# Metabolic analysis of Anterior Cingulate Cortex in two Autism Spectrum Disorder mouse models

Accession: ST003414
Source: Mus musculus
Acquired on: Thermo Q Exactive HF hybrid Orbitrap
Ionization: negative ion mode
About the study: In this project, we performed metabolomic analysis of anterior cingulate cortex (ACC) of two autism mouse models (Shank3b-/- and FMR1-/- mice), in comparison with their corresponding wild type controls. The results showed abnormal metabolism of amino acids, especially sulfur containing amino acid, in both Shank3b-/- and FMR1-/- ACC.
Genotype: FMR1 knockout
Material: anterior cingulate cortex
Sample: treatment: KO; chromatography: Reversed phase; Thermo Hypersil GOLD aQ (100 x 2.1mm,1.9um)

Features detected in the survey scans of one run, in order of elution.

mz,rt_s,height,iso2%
1473.2525,752,2.9e5,-
385.1667,752,1.1e5,-
241.1816,753,2.6e5,-
1473.0023,753,1.9e5,-
277.1452,753,5.0e5,-
315.1974,753,2.7e5,-
333.2082,754,2.9e5,-
785.1752,754,1.5e5,-
415.2649,754,1.5e5,-
285.2079,755,3.3e5,-
115.9432,755,3.5e5,-
255.1973,755,3.0e5,-
160.9392,755,2.5e5,-
373.0458,755,1.0e5,-
267.1972,755,2.4e5,-
115.9172,756,1.7e5,-
309.2081,756,3.6e5,-
459.1917,756,1.5e5,-
268.1925,757,3.8e5,-
263.1329,757,3.2e5,-
417.2295,757,1.8e5,-
312.2273,757,1.3e5,-
337.2394,757,1.2e5,-
243.1971,758,1.1e5,-
287.2235,758,2.6e5,-
258.8653,758,1.6e5,-
311.2238,758,7.8e5,-
297.1174,758,3.6e5,-
349.2029,759,5.2e5,-
390.2409,759,2.1e5,-
115.9164,759,1.9e5,-
277.1815,759,2.4e5,-
144.9238,759,1.1e5,-
241.8545,759,1.1e5,-
269.1766,760,1.6e5,-
312.2553,760,1.2e5,-
160.9722,760,1.2e5,-
115.9445,760,3.3e5,-
447.1357,760,2.3e5,-
202.9496,760,1.9e5,-
583.1273,760,1.2e5,-
449.1745,760,1.1e5,-
331.2500,760,1.1e5,-
229.9430,761,9.2e5,-
459.2053,761,6.0e5,-
183.1395,761,5.0e5,-
143.9255,761,4.2e5,-
218.8528,761,3.9e5,-
118.3054,761,3.9e5,-
205.9429,761,2.8e5,-
513.1237,761,2.3e5,-
229.1814,761,1.9e5,-
118.3080,761,1.7e5,-
613.0489,761,1.5e5,-
279.1243,761,1.4e5,-
639.0458,761,1.2e5,-
590.1577,761,1.1e5,-
118.5562,761,1.1e5,-
527.2093,761,1.1e5,-
539.1203,762,2.0e5,-
235.0394,762,3.0e5,-
327.2186,762,1.2e5,-
335.2236,763,8.5e5,-
375.0219,763,1.2e5,-
160.9302,764,1.4e5,-
199.8515,764,4.8e5,-
115.8981,764,3.4e5,-
116.9055,764,1.9e5,-
407.2814,764,1.5e5,-
261.8614,764,1.4e5,-
368.2450,764,9.9e4,-
370.2607,764,5.9e5,-
115.9161,764,1.4e5,-
281.1436,764,1.4e5,-
129.0926,764,1.1e5,-
241.1816,765,4.8e5,-
318.9337,765,2.4e5,-
415.2648,765,1.3e5,-
314.9398,766,7.7e5,91
260.8612,766,4.6e5,-
310.2397,766,1.2e5,-
333.2082,766,2.4e5,-
243.1972,766,1.7e5,-
879.7018,766,1.6e5,-
341.1801,767,3.7e5,-
329.2343,767,2.1e5,-
332.9317,767,1.4e5,-
304.9109,767,1.2e5,-
350.8977,767,7.4e5,51
348.9007,767,6.1e5,-
306.9078,767,1.5e5,-
343.8841,767,1.5e5,-
330.9346,767,1.2e5,-
879.8447,767,1.2e5,-
259.8650,767,1.6e5,-
315.2549,767,1.5e5,-
115.9171,767,1.4e5,-
301.2393,768,1.2e5,-
323.2051,768,1.1e5,-
261.1865,768,3.0e5,-
215.1658,769,4.4e5,-
115.8986,769,3.4e5,-
116.9064,769,1.8e5,-
115.9163,769,1.6e5,-
879.5581,769,1.0e5,-
303.1974,769,1.7e5,-
249.1867,769,1.4e5,-
267.1972,770,3.3e5,-
349.0565,770,1.4e5,-
374.2923,770,1.3e5,-
353.1802,770,4.9e5,-
556.2692,771,1.3e5,-
227.1660,771,3.7e5,-
341.2452,771,9.9e4,-
375.2187,771,2.1e5,-
115.9443,772,3.3e5,-
115.9232,772,3.2e5,-
116.9311,772,1.8e5,-
160.9732,772,1.1e5,-
359.2237,772,5.4e5,-
115.9163,772,1.9e5,-
357.2460,772,1.6e5,-
1173.8422,772,1.2e5,-
115.8991,773,3.3e5,-
160.9392,773,2.7e5,-
351.2185,773,1.1e5,-
311.2237,773,8.6e5,-
473.2199,774,7.2e5,7
288.0353,774,2.7e5,-
257.2128,774,1.8e5,-
317.7800,775,4.2e5,-
312.2272,775,1.5e5,-
327.1644,775,1.4e5,-
244.1381,776,1.5e5,-
372.2765,776,2.8e5,-
283.1923,776,1.1e6,-
243.1971,776,3.4e5,-
116.9525,777,1.7e5,-
318.7783,777,1.4e5,-
243.8510,777,1.0e5,-
285.2079,777,6.1e5,-
115.9168,777,1.5e5,-
115.9240,777,3.6e5,-
301.2393,777,1.1e5,-
284.1955,778,2.1e5,-
159.0454,778,1.1e5,-
229.1815,778,6.3e5,-
115.8978,778,3.3e5,-
333.2081,778,1.4e5,-
307.1593,778,1.4e5,-
344.8805,778,1.8e5,-
373.2029,778,1.6e5,-
221.0237,779,1.2e6,-
315.1976,779,1.9e5,-
287.2236,779,5.4e5,-
278.0500,779,1.8e5,-
241.1816,780,8.0e5,-
115.9431,780,3.3e5,-
145.0298,780,2.8e5,-
281.2130,780,2.8e5,-
281.1435,780,2.0e5,-
329.2344,780,1.4e5,-
116.9072,780,1.3e5,-
318.0689,780,1.0e5,-
115.8981,781,3.1e5,-
116.9056,781,1.6e5,-
316.7798,781,1.1e6,-
314.7855,781,2.0e5,-
299.7770,781,1.7e5,-
313.1819,782,1.8e5,-
428.8748,782,1.2e5,-
231.1396,782,1.0e5,-
242.8506,782,3.5e5,-
115.8999,782,2.4e5,-
255.1973,782,2.3e5,-
176.0596,782,3.6e5,-
291.1611,783,1.0e5,-
355.1957,783,3.3e5,-
295.2286,784,2.8e5,-
219.1761,784,1.4e5,-
260.0459,784,6.3e5,-
415.2616,784,1.3e5,-
115.9163,785,1.8e5,-
249.1501,785,1.1e5,-
311.1332,786,3.0e5,-
337.2395,786,2.0e5,-
195.1396,786,1.2e5,-
307.0424,786,9.6e5,-
264.0344,786,6.7e5,-
285.2079,786,5.4e5,-
223.0195,786,1.9e5,-
239.0342,786,1.2e5,-
287.0389,786,2.0e5,-
289.0320,786,1.9e5,-
238.0379,786,1.5e5,-
115.9241,787,3.7e5,-
320.0615,787,3.1e5,-
274.8769,787,2.9e5,-
319.0653,787,2.1e5,-
259.0496,787,1.4e5,-
